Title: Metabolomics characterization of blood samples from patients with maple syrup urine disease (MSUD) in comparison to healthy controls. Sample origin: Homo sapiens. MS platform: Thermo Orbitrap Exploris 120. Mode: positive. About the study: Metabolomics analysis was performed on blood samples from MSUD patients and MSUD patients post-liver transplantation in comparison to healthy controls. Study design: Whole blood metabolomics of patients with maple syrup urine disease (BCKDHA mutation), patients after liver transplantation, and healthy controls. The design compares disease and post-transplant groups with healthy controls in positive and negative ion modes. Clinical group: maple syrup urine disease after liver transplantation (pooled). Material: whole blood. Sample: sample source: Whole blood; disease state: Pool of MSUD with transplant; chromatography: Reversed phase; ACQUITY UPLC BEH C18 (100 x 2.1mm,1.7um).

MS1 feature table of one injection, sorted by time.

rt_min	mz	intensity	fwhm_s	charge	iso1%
0.59	931.1945	2.0e5	3	-	-
0.59	264.1188	2.0e5	3	-	-
0.59	214.1186	1.5e5	3	-	-
0.59	161.0638	1.4e5	6	-	-
0.59	607.1713	1.1e5	4	-	-
0.59	325.1604	1.1e5	2	-	-
0.59	165.0758	1.1e5	7	-	-
0.59	188.1029	7.8e5	4	-	-
0.59	129.0548	4.6e5	4	-	-
0.59	518.2961	3.7e5	3	1	29
0.59	286.1031	3.7e5	6	-	-
0.59	639.1041	3.3e5	4	-	-
0.59	515.2198	2.3e5	3	-	-
0.59	585.1887	2.0e5	5	-	-
0.59	636.2460	1.0e5	2	-	-
0.60	130.0864	6.4e5	3	-	-
0.60	337.1603	2.8e5	4	-	-
0.60	182.1023	2.3e5	3	-	-
0.60	332.1451	2.0e5	3	-	-
0.60	642.1083	2.0e5	2	-	-
0.60	147.0652	1.4e5	4	-	-
0.60	161.0920	1.3e5	4	-	-
0.60	350.0154	8.1e5	12	1	12
0.60	219.0976	5.3e5	4	-	-
0.60	119.0857	4.9e5	8	-	-
0.60	272.1064	3.1e5	2	-	-
0.60	276.1188	3.0e5	4	-	-
0.60	347.0175	2.7e5	6	-	-
0.60	546.2032	1.8e5	4	-	-
0.60	342.0151	1.8e5	3	-	-
0.60	562.0842	1.7e5	3	-	-
0.60	224.0632	1.5e5	19	-	-
0.60	237.0967	1.2e5	7	-	-
0.60	225.0605	1.2e5	16	-	-
0.61	638.1004	1.1e6	5	-	-
0.61	73.2748	8.9e5	7	-	-
0.61	387.1511	7.3e5	5	1	19
0.61	134.0271	6.6e5	3	-	-
0.61	344.0140	4.7e5	9	-	-
0.61	188.1154	4.1e5	3	-	-
